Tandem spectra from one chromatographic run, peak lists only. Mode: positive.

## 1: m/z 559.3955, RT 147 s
# m/z  Relative intensity
59.0616  14
175.1303  6
187.0999  2
203.1308  7
233.1696  3
275.1938  2
291.1530  2
329.1895  5
329.2331  3
340.3668  2
341.0876  4
358.3702  41
396.2690  7
396.2930  7
413.1721  2
413.2636  27
413.2918  5
413.3238  16
413.4044  3
467.3221  20
484.2672  4
484.2823  2
484.3197  8
484.3463  38
498.2742  6
498.3349  100
498.3836  12
542.3679  3

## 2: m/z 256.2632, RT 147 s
# m/z  Relative intensity
57.0699  14
59.0508  18
59.0601  4
105.0348  17
113.9537  20
127.0868  93
131.9602  26
137.0921  11
149.9706  28
154.9784  17
163.0768  100
239.1513  36

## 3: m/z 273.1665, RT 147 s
# m/z  Relative intensity
59.0623  13
123.0744  2
133.0927  2
143.1111  2
163.0741  16
170.0719  4
171.1199  3
172.9863  5
214.1546  5
239.1597  3
256.2259  5
256.2617  49
273.1667  100

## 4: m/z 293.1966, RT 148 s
# m/z  Relative intensity
59.0625  2
101.0593  2
102.1319  3
131.0724  3
153.1040  3
163.0700  8
163.0842  4
170.0875  3
203.1785  4
214.1505  8
221.1079  1
239.1231  2
239.1473  16
256.1152  5
256.1366  4
256.1592  1
256.2625  29
273.0807  4
273.1234  9
273.1655  100
273.1916  3
273.2056  3

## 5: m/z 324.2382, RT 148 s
# m/z  Relative intensity
59.0508  23
87.0459  30
101.0614  9
115.0751  25
117.0916  7
149.0229  18
150.0242  10
173.1162  6
175.1293  4
203.1262  6
239.1490  17
256.2640  36
271.1924  12
273.1031  5
273.1169  12
273.1677  100
289.1979  21
289.2106  16
293.1681  9
293.1978  13
293.2229  17
298.2614  6
307.2095  34
315.1191  6
315.1390  24
315.1764  79
315.2343  18
324.2388  30

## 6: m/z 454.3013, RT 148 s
# m/z  Relative intensity
101.0580  9
101.0635  9
159.0995  8
179.0936  11
231.1510  10
273.1709  14
289.2096  8
307.2156  8
315.1677  16
315.1857  8
324.2130  17
324.2429  7
347.2417  6
382.2294  10
382.2478  60
382.2805  6
382.2978  12
410.2286  8
410.2574  26
410.2783  38
411.1182  6
411.1702  100
411.2018  8
411.2527  18
411.2750  11
411.2911  12
413.2798  7
454.2949  48

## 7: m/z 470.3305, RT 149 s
# m/z  Relative intensity
59.0512  10
59.0633  13
87.0468  10
113.0630  13
117.0913  12
159.0659  9
175.1348  14
203.1250  8
217.1401  12
233.1683  13
291.2203  7
315.1740  22
324.1952  8
324.2395  29
382.2467  13
382.2800  17
393.2661  7
410.2396  11
410.2687  27
410.3039  16
411.1729  100
411.2845  19
413.2501  8
437.2740  23
453.3017  21
454.2606  19
454.3056  23
454.3254  8

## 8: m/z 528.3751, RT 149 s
# m/z  Relative intensity
87.0445  11
159.0698  8
175.1433  12
203.1317  13
233.1748  16
247.1325  8
271.1808  8
273.1630  8
289.1966  12
315.1852  7
324.2344  15
382.2494  32
410.2695  38
410.3218  8
411.1663  100
411.3057  10
411.3672  8
413.2788  8
453.2986  16
453.3198  17
454.2595  38
454.2957  58
454.3448  8
470.3141  18
470.3344  42
470.4042  12
511.3433  30
528.3756  39

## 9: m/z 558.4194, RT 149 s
# m/z  Relative intensity
175.1337  18
233.1719  8
247.1316  7
291.1579  8
291.2202  5
301.1447  5
324.2210  15
382.2400  6
382.2720  6
410.3063  7
411.1679  35
411.3093  18
453.3073  6
454.2628  10
454.2938  20
470.2491  8
470.3292  23
470.3531  6
470.4016  11
511.3549  12
528.2403  6
528.3770  54
541.3959  31
542.2995  7
542.3456  23
542.3881  90
542.4478  7
558.4178  100

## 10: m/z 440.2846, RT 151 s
# m/z  Relative intensity
59.0514  1
87.0452  2
115.0752  1
203.1259  2
301.1405  11
342.3729  100
347.2478  1
423.2577  1

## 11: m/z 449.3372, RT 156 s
# m/z  Relative intensity
59.0625  42
149.0225  4
175.1320  14
203.1273  6
233.1703  10
251.0471  9
251.0848  3
251.1668  4
279.1812  3
311.1884  3
338.9676  3
345.2443  4
363.3046  5
367.2713  8
371.2080  27
371.2307  3
371.2751  3
380.2121  4
380.2460  6
380.2696  18
380.3338  3
395.2618  77
412.1599  3
412.1841  5
412.2311  4
412.2898  100
412.3749  8
412.4022  6

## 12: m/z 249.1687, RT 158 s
# m/z  Relative intensity
59.0531  27
59.0617  5
128.9570  16
132.1367  24
141.0552  33
172.0619  46
214.0999  72
231.1615  64
231.1845  43
249.1653  100

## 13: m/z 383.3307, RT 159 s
# m/z  Relative intensity
59.0619  3
115.0729  2
135.1169  2
157.1014  2
163.1464  2
173.0765  2
173.1122  2
175.1324  3
203.1253  5
231.1570  6
233.1759  2
289.2007  5
301.1395  49
307.2136  3
309.2274  23
324.1873  2
324.2089  2
324.2268  3
326.2464  4
326.2884  2
326.3061  1
337.2194  2
347.2431  4
365.2153  8
365.2473  5
365.3282  3
381.0697  2
383.3297  100

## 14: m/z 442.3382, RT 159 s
# m/z  Relative intensity
59.0512  8
88.1105  2
117.0915  4
155.0071  2
175.1331  11
231.1597  3
233.1732  6
251.1809  2
301.1396  38
307.2043  3
309.2260  10
324.2193  2
327.2866  4
348.2438  2
365.2154  6
382.1358  3
382.2691  19
382.3070  3
383.1419  3
383.2111  3
383.2306  1
383.2502  2
383.2740  4
383.3296  100
407.2597  5
423.9568  2
425.3110  39
442.3377  40

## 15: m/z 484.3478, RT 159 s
# m/z  Relative intensity
101.0612  8
155.0101  3
159.0994  4
175.1296  14
231.1554  5
233.1707  7
279.1886  3
301.1405  45
309.2284  16
324.2257  5
327.2911  4
382.2436  10
382.2668  8
382.2863  5
382.3118  4
383.1939  5
383.2650  5
383.3283  100
407.2513  9
425.1758  4
425.3129  99
442.2439  6
442.2925  14
442.3343  58
467.3130  8
467.3342  6
467.3471  4
484.3475  48

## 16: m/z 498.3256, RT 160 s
# m/z  Relative intensity
87.0453  10
159.1014  6
175.1322  10
177.1101  7
203.1307  11
217.1391  7
233.1733  11
283.1749  5
301.1392  17
301.1574  5
309.2267  9
382.2458  23
382.2752  6
382.3156  9
383.2409  6
383.3263  76
407.2580  11
425.3089  66
425.3512  6
442.2385  6
442.2873  9
442.3366  67
467.3210  40
481.3347  6
484.3035  17
484.3421  78
484.3857  8
498.3317  100

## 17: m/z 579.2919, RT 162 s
# m/z  Relative intensity
239.1495  7
282.2776  1
301.0700  1
301.1404  100
396.2648  2
413.2674  21
413.3187  6
417.3369  1
435.3698  6
452.2948  3
452.3951  9

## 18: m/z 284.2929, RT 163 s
# m/z  Relative intensity
59.0479  3
71.0881  3
88.1135  7
89.0621  4
114.9581  3
127.0857  10
140.0865  2
145.9680  3
147.1153  4
149.0226  71
150.0624  2
151.1302  3
165.1296  2
167.0887  4
176.1462  2
187.1071  9
187.1399  5
194.1652  2
199.9617  11
200.9387  3
229.0749  11
229.1049  20
229.1349  5
229.1784  8
229.1985  5
233.1433  5
267.1945  3
284.2954  100

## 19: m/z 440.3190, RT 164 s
# m/z  Relative intensity
57.0364  1
59.0516  3
87.0434  5
101.0600  1
115.0752  3
173.1187  1
175.1362  2
198.9908  1
203.1248  3
231.1601  3
233.1732  1
255.1582  2
279.0994  2
289.2000  2
301.1411  100
337.1276  4
337.2129  15
347.2353  1
365.2567  1
405.2963  1
423.2579  3
423.3520  1

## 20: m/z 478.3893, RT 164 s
# m/z  Relative intensity
88.1127  26
167.9920  2
173.0819  2
173.1183  4
175.1353  2
198.9895  4
203.1250  6
217.1363  2
221.1490  3
231.1631  3
233.1734  2
261.1738  3
279.0945  2
289.2069  5
301.1410  95
307.2139  2
337.1066  3
337.2119  14
337.2401  3
347.2458  1
395.2705  5
405.2884  4
423.2436  6
423.2693  5
440.2388  2
440.2999  100
440.3661  2
478.3902  5

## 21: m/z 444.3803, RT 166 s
# m/z  Relative intensity
59.0619  74
88.1135  4
139.1107  5
149.0211  4
175.1265  4
183.1086  4
185.1146  5
195.1173  5
196.1288  4
203.1249  13
228.1913  9
231.1564  20
249.1248  4
249.1676  24
266.1441  5
266.1707  33
266.2001  6
296.9763  9
315.2491  8
381.1575  7
381.1796  4
381.2122  6
381.2622  14
381.2965  100
426.3014  4
427.3128  16
427.3310  12
427.3760  18

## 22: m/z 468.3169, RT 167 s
# m/z  Relative intensity
59.0519  3
101.0617  4
115.0766  5
133.0846  8
175.1248  6
177.1117  5
195.1201  5
203.1277  17
228.2251  4
231.1571  7
233.1695  5
249.1634  6
266.1606  6
266.1750  4
283.1725  27
381.1804  5
381.2384  4
381.2961  29
409.2582  7
427.3152  9
427.3391  5
427.3784  11
444.2544  5
444.2905  5
444.3334  9
444.3747  41
451.3687  13
468.3140  100

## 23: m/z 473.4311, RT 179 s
# m/z  Relative intensity
88.1129  19
121.0260  1
149.0227  100
167.0339  14
228.1920  3
261.1401  2
279.1590  11
391.2270  1
391.2860  27
456.3111  1

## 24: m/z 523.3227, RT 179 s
# m/z  Relative intensity
59.0599  2
132.1364  3
149.0222  70
167.0330  13
175.1494  2
190.9814  2
191.0702  1
209.0845  2
211.0938  4
211.1765  1
228.1971  5
279.1562  31
308.1708  5
381.2949  5
391.2349  6
391.2849  78
391.3228  7
413.2719  8
455.2610  2
456.3669  2
463.2932  3
463.3175  2
473.2602  34
473.2967  18
473.3373  29
473.3869  9
473.4276  54
523.3236  100

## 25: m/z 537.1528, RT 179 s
# m/z  Relative intensity
149.0225  11
167.0319  3
193.1644  2
223.0558  1
228.2011  1
279.1602  7
279.1806  1
308.1721  2
371.1112  2
371.1327  1
391.2507  1
391.2820  39
391.3093  4
413.2604  4
463.2985  16
473.2348  7
473.2487  4
473.2738  5
473.3022  2
473.3372  7
473.3590  2
473.4299  28
496.2692  2
523.1323  3
523.2018  6
523.3210  100
523.4172  2
523.4423  3

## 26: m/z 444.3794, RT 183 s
# m/z  Relative intensity
59.0628  85
149.0222  6
164.1070  1
167.0331  1
178.1204  2
192.1332  1
195.1233  6
203.1284  2
206.1525  2
220.1697  2
222.1863  1
236.1611  11
248.1667  2
250.1775  22
251.0455  1
264.1602  2
266.1722  9
279.1582  1
362.3047  7
391.2807  6
391.3408  8
406.2907  6
408.2607  1
408.3092  27
408.3683  5
427.3176  3
427.3718  2
444.3796  100

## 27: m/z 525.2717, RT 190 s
# m/z  Relative intensity
163.9860  1
205.9965  7
213.0045  7
324.1851  2
327.2908  9
342.1951  7
351.3045  2
352.2441  3
360.2018  2
367.2814  100
369.2875  64
391.2108  11
398.2227  1
405.2350  3
409.2270  6
423.2523  1
423.3278  2
440.2382  4
441.2645  1
441.2889  2
441.3345  1
458.2489  17
458.2951  3
458.3276  2
458.3428  3
465.2497  80
483.2522  1
525.2667  22

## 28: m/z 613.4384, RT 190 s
# m/z  Relative intensity
59.0631  4
205.9984  2
213.0051  8
301.1483  6
335.1223  35
335.2509  2
342.1981  4
367.2812  52
369.2902  33
391.2149  18
398.2259  4
405.2194  2
409.2231  7
440.2449  4
458.2377  11
458.2736  3
458.3421  4
458.3725  3
463.7589  3
465.2495  100
483.2599  3
525.2220  2
525.2696  29
525.3145  11
525.3696  3
525.4059  3
525.4678  5
613.4382  9

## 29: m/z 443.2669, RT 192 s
# m/z  Relative intensity
59.0615  2
131.0052  1
155.0125  1
175.1326  1
176.1365  1
191.0195  1
301.1443  1
309.2073  11
327.2202  63
328.3055  1
329.2950  2
341.2390  3
345.2308  25
353.2423  2
353.3327  1
357.0103  1
359.2502  1
363.2480  1
367.2611  1
370.1699  1
370.2174  1
370.2939  4
383.2437  8
401.2540  1
408.2490  1
426.3054  2
426.3263  2
443.2650  100

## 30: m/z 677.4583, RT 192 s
# m/z  Relative intensity
191.0248  1
254.2600  1
309.2117  5
327.2205  80
329.2854  2
329.3032  1
341.2378  5
345.2322  35
347.2453  1
350.2414  2
359.2404  1
359.2558  1
369.2677  1
370.2859  4
383.2442  13
401.2500  2
425.2525  1
426.3167  6
441.8721  2
443.2648  100
443.3169  5
443.3412  7
461.2819  2
489.3611  1
505.3568  2
579.5233  1
579.5515  1
677.4590  56

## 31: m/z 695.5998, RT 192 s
# m/z  Relative intensity
253.2514  1
301.1513  1
309.2095  4
327.2195  40
341.2419  4
345.2325  21
350.2467  3
350.3113  2
351.3080  72
359.2388  2
367.2424  3
367.2735  1
369.2662  2
370.2816  3
383.2419  9
401.2717  2
426.3199  2
443.2656  67
443.3380  6
501.3199  3
505.3519  1
579.5358  2
580.5397  26
635.3922  2
677.4596  100
677.5539  2
678.4374  2
695.6050  21

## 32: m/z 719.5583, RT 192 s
# m/z  Relative intensity
327.2222  18
329.1460  2
345.2339  7
351.3082  100
359.2509  1
367.2781  2
369.2646  1
370.2826  2
383.2465  3
393.2774  2
408.2574  2
441.8669  1
443.2669  39
443.3394  3
461.2721  2
489.3459  3
580.5335  43
635.3976  1
677.3801  4
677.4109  2
677.4587  64
677.5329  2
695.3232  2
695.3817  7
695.4677  6
695.5311  10
695.6022  27
719.5631  89

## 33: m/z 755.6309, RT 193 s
# m/z  Relative intensity
59.0621  5
327.2205  8
345.2333  2
350.2357  1
351.3071  48
365.1300  3
383.2390  2
426.3113  1
443.2655  19
501.3125  3
580.5389  33
677.3781  1
677.4540  35
677.5031  5
695.3747  2
695.4228  4
695.4482  2
695.4872  3
695.5352  5
695.5623  5
695.5964  10
695.6371  1
719.4185  4
719.4539  1
719.4818  5
719.5611  100
719.6219  2
755.6273  16

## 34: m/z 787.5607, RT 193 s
# m/z  Relative intensity
327.2228  15
345.2217  4
351.3116  39
383.2402  6
401.2420  3
443.2673  76
461.2597  4
580.5319  31
635.4966  6
677.4637  43
695.4403  4
695.4902  4
695.5228  4
695.5588  4
695.6010  13
719.3765  3
719.4289  3
719.4682  4
719.5648  100
727.5279  9
727.5596  13
738.5626  3
755.4482  10
755.4879  6
755.5400  10
755.5806  4
755.6294  34
787.5651  78

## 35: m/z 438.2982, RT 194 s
# m/z  Relative intensity
88.1104  2
112.9988  9
133.0861  4
158.0106  4
159.0156  2
169.0256  100
176.9987  1
177.0269  2
177.1089  2
178.0132  1
178.0471  1
226.1543  2
226.1887  1
239.1462  7
239.1620  2
243.1177  2
253.2587  3
261.1122  15
261.1356  2
261.1556  2
261.2357  4
378.1337  2
396.1417  4
397.3072  3
421.2735  65
421.3505  3
421.3781  2
438.2920  9

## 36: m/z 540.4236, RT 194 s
# m/z  Relative intensity
131.0840  4
145.0995  4
149.0955  6
161.0999  3
163.1124  4
165.0907  24
169.0262  61
189.0899  4
191.1058  57
193.0846  3
207.1019  10
209.1174  7
211.0972  15
235.0951  13
239.1392  3
239.1544  7
253.1071  37
261.1131  12
271.1151  34
421.2727  75
438.2048  5
438.2646  4
438.3011  26
438.3828  9
505.3848  6
522.4172  4
523.4007  66
540.4258  100

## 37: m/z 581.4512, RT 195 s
# m/z  Relative intensity
59.0626  6
165.0928  4
191.1050  10
207.1006  3
209.1170  3
211.0984  5
235.0934  5
253.1072  8
261.1183  2
271.1181  18
301.1400  6
302.1458  7
303.1462  6
327.2016  2
421.2679  16
438.2925  3
438.3117  3
505.3891  3
522.4178  3
523.3997  34
540.2614  2
540.3315  8
540.4249  46
545.3112  2
545.3812  100
545.4507  6
545.5096  2
581.4540  13

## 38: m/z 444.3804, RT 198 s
# m/z  Relative intensity
59.0626  78
175.1447  5
193.1576  4
203.1248  3
211.1681  3
228.1188  1
228.1405  2
228.1960  12
228.2311  3
233.1732  1
328.2220  2
329.2956  1
384.2523  1
427.3177  6
427.3752  3
444.3766  100

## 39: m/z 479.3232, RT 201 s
# m/z  Relative intensity
59.0625  14
88.1128  100
89.0711  2
89.1161  22
149.0233  3
311.2981  1
391.2823  4
413.2656  4
479.3304  53

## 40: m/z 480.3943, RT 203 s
# m/z  Relative intensity
59.0650  1
88.1127  10
89.1145  4
149.0231  1
167.9927  6
311.2837  2
311.2948  1
439.3110  2
449.3365  18
458.3363  3
458.3698  3
458.4157  3
461.3756  2
463.3966  4
464.3016  2
464.3668  6
478.2214  1
478.2468  1
478.3900  100
480.3917  6

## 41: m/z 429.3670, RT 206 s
# m/z  Relative intensity
59.0632  51
88.1136  3
147.0667  9
211.0993  2
241.1830  11
257.0975  2
259.1896  29
288.0923  2
327.2232  2
329.1164  2
331.2177  2
354.1894  3
354.2520  3
354.3452  4
355.2225  4
369.1417  2
369.2138  2
370.1400  4
371.2024  95
371.3158  100
371.4119  7
383.3422  2
394.3135  2
411.2756  2
411.3055  2
412.2596  2
412.3281  4
429.3681  32

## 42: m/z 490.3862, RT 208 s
# m/z  Relative intensity
100.1120  13
149.0224  16
157.0909  5
167.0359  5
195.1289  5
253.0813  5
261.1028  6
261.1190  8
261.1403  4
271.0812  6
279.0562  4
297.0623  9
301.1348  4
327.2853  6
341.3008  6
354.1319  5
377.1226  4
391.2843  25
395.0890  5
395.1361  25
401.3325  9
419.3716  33
435.1583  4
436.2657  26
436.3413  100
436.3993  15
455.3584  12
490.3859  37

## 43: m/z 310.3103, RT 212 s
# m/z  Relative intensity
57.0738  3
59.0519  15
87.0469  6
101.0608  41
131.0666  4
135.1156  3
137.0944  5
149.0202  6
159.0624  14
159.1044  5
163.1056  3
175.1289  3
203.1264  4
209.1072  3
217.1447  3
228.2272  4
233.1404  4
237.1137  6
247.1522  5
250.1798  7
265.1789  4
265.1900  3
275.1625  3
292.2778  3
293.1672  14
293.1948  100
293.2774  3
310.3117  54

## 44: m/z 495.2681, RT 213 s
# m/z  Relative intensity
59.0630  2
149.0193  2
167.0366  2
251.0464  9
265.1710  2
279.1545  4
293.1653  2
293.1956  17
301.1417  5
307.1098  12
310.2010  2
310.2274  6
310.3074  9
362.1833  2
363.1723  35
380.1731  2
391.2813  3
413.2655  100
419.2381  16
435.3067  2
475.3034  44
477.2475  4
492.1567  4
492.2341  3
492.2870  5
492.3281  21
492.4054  57
495.2683  17

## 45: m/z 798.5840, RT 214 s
# m/z  Relative intensity
149.0227  24
167.0331  8
261.1469  1
279.1584  9
391.2845  100
408.3085  2
413.2665  12
492.4049  2
495.2641  1
798.5899  8

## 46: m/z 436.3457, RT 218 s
# m/z  Relative intensity
88.1132  1
149.0231  15
157.0889  2
167.0345  3
237.1238  1
271.0775  2
271.0970  1
279.1606  2
297.0631  6
377.1256  6
383.3368  2
391.2858  9
395.0887  2
395.1198  2
395.1471  4
412.3328  3
418.3424  1
419.3062  2
419.3744  16
429.1703  1
429.2392  100
429.3146  29
429.3617  3
429.3818  4
436.3435  40

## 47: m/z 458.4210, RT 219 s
# m/z  Relative intensity
59.0633  6
88.1130  23
149.0231  14
213.1835  19
271.0807  6
279.1600  7
297.0650  6
315.1744  8
377.1278  6
391.2805  26
395.1383  12
398.2823  6
398.3096  9
419.3722  40
423.3822  6
429.2422  100
429.2872  9
429.3171  16
429.3487  5
436.1654  7
436.2703  14
436.3432  86
436.3829  11
436.4032  11
436.4325  7
441.3005  7
441.3239  18
441.3675  6

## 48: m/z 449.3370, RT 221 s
# m/z  Relative intensity
59.0629  100
342.0943  2
359.2039  13
359.3701  7
449.3364  79

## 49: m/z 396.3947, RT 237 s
# m/z  Relative intensity
59.0630  100
87.0456  6
88.1133  2
101.0602  27
115.0767  3
117.0924  2
118.1225  3
129.0548  2
159.0652  8
159.1016  6
173.1187  2
175.1318  6
177.1115  2
187.0963  6
203.1268  6
217.1434  15
221.1384  2
245.1317  2
275.1839  3
313.2015  5
331.2169  4
351.2390  24
361.2231  8
379.2338  42
379.3082  3
379.3255  2
396.3932  48

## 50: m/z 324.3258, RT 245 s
# m/z  Relative intensity
57.0356  2
59.0516  5
86.0975  1
87.0454  4
97.0652  1
101.0612  2
115.0757  7
117.0929  1
131.0707  1
149.0231  3
173.0801  1
173.1173  5
175.1320  1
191.1264  2
203.1275  2
205.0862  1
231.1591  3
241.1196  1
242.2455  1
247.1552  1
271.1900  3
279.1786  5
282.1791  1
289.2005  20
306.2255  1
307.1751  6
307.2107  18
324.3260  100

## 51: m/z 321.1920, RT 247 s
# m/z  Relative intensity
57.0706  3
59.0639  22
128.9508  4
135.1149  7
149.0227  100
178.0575  5
191.0703  10
204.9399  5
219.1723  14
220.1093  3
230.9525  4
236.9887  4
236.9949  9
237.1713  7
238.1195  25
238.1569  33
239.0967  7
278.9019  10
278.9821  8
279.0293  8
279.2188  23
303.2347  6
303.3104  8
304.1369  4
304.1886  18
304.2944  10

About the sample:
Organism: Mus musculus
This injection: method: QTOF positive mode; run type: standard; material: lipid standards
Project: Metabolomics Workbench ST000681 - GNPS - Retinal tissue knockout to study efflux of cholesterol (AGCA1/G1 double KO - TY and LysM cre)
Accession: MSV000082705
